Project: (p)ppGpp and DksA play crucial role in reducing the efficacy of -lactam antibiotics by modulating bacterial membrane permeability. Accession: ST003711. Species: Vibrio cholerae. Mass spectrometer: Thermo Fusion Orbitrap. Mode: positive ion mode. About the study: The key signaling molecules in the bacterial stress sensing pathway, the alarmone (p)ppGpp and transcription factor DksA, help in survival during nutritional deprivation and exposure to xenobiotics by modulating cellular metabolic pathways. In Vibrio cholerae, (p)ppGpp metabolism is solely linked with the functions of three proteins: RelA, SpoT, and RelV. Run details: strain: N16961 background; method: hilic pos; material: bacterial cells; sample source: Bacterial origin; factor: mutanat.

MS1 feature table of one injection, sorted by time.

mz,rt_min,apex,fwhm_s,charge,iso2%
889.4516,21.49,5.8e3,16,-,-
770.3041,21.49,5.4e3,12,-,-
232.1445,21.49,5.4e3,35,-,-
98.0602,21.49,5.4e3,39,-,-
674.4061,21.49,5.2e3,82,-,-
191.1179,21.52,5.5e3,46,-,-
454.1709,21.52,5.5e3,37,-,-
178.1227,21.55,4.0e4,51,1,-
680.3976,21.55,5.3e3,35,-,-
194.8549,21.58,7.1e3,92,-,-
101.1074,21.61,8.2e3,89,-,-
388.7315,21.61,6.6e3,71,-,-
766.3095,21.61,6.1e3,92,-,-
184.1809,21.64,6.2e3,99,-,-
306.3004,21.64,5.3e3,66,-,-
557.5543,21.67,6.1e3,103,-,-
184.1445,21.70,4.6e4,131,-,-
367.7047,21.73,5.9e3,105,-,-
388.3422,21.73,5.7e3,44,-,-
143.1180,21.82,7.3e4,122,1,-
185.1478,21.82,6.1e3,35,-,-
178.1339,21.91,1.5e4,23,-,-
131.1180,21.91,5.8e3,12,-,-
414.2154,21.94,7.3e3,16,-,-
230.8101,21.94,6.2e3,89,-,-
712.3454,21.97,6.6e3,101,-,-
799.7428,21.97,5.2e3,27,-,-
304.3000,22.00,5.3e3,9,-,-
538.5939,22.03,6.1e3,14,-,-
888.4159,22.03,5.4e3,9,-,-
780.8112,22.03,5.2e3,14,-,-
659.4399,22.06,7.8e3,83,-,-
955.1983,22.06,5.7e3,66,-,-
524.5434,22.06,5.3e3,16,-,-
926.3553,22.09,8.5e3,30,-,-
946.2487,22.09,6.4e3,18,-,-
891.4491,22.09,5.6e3,25,-,-
477.6298,22.14,6.6e3,43,-,-
72.0809,22.14,5.3e3,28,-,-
128.1435,22.17,1.9e4,41,-,-
248.1857,22.17,7.1e3,21,-,-
86.0602,22.17,5.9e3,57,-,-
88.0758,22.20,4.0e4,905,-,-
226.1802,22.20,6.4e3,51,-,-
286.2378,22.29,5.8e3,7,-,-
89.0599,22.29,5.6e3,57,-,-
374.6861,22.29,5.4e3,18,-,-
414.2153,22.32,6.5e3,20,-,-
403.6971,22.32,5.8e3,87,-,-
614.4500,22.32,5.5e3,12,-,-
867.4866,22.32,5.5e3,20,-,-
941.2927,22.38,5.5e3,27,-,-
850.5512,22.41,6.5e3,35,-,-
274.2741,22.41,5.6e3,12,-,-
870.5197,22.41,5.4e3,14,-,-
217.1071,22.44,6.2e3,18,-,-
124.9227,22.44,5.6e3,30,-,-
871.4808,22.44,5.3e3,12,-,-
706.3537,22.44,5.3e3,34,-,-
357.2403,22.47,8.6e3,96,-,-
823.7058,22.50,5.3e3,9,-,-
226.1591,22.50,5.3e3,18,-,-
190.8232,22.59,6.6e3,35,-,-
909.3445,22.59,6.0e3,32,-,-
941.2929,22.62,5.6e3,20,-,-
682.4868,22.65,5.8e3,7,-,-
436.6340,22.65,5.7e3,32,-,-
286.8028,22.68,5.8e3,14,-,-
538.1625,22.74,6.0e3,18,-,-
766.3095,22.77,5.5e3,7,-,-
